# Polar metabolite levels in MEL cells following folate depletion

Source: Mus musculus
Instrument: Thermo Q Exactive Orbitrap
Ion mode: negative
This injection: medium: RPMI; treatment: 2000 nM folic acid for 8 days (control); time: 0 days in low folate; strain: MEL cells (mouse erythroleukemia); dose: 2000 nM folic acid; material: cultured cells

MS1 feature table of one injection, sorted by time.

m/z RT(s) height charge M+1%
288.910 527 3.3e5 - -
148.864 527 3.2e5 - -
145.020 527 3.0e5 - -
209.935 527 2.3e5 - -
232.925 527 2.2e5 - -
96.973 527 2.0e5 - -
182.989 527 1.8e5 - -
268.902 527 1.2e5 - -
274.178 527 1.1e5 - -
361.008 527 1.0e5 - -
216.994 529 4.2e5 - -
196.987 529 2.5e5 - -
125.001 529 1.7e5 - -
140.976 529 1.5e5 - -
166.010 529 1.1e5 - -
138.015 529 9.7e4 - -
97.973 531 3.6e5 - -
227.113 531 2.1e5 - -
166.836 531 1.9e5 - -
130.999 531 1.6e5 - -
103.004 534 5.2e5 - -
168.013 534 4.8e5 - -
162.843 534 4.7e5 - -
131.035 534 4.7e5 - -
164.012 534 3.9e5 - -
129.056 534 3.8e5 - -
158.083 534 3.4e5 - -
166.015 534 3.1e5 - -
98.974 534 2.8e5 - -
122.025 534 2.5e5 - -
347.076 534 2.5e5 - -
152.996 534 2.1e5 - -
172.958 534 2.0e5 - -
144.067 534 1.9e5 - -
142.973 534 1.7e5 - -
401.974 534 1.2e5 - -
192.067 534 8.4e4 - -
103.999 536 4.6e5 - -
74.940 536 4.4e5 - -
145.051 536 4.3e5 - -
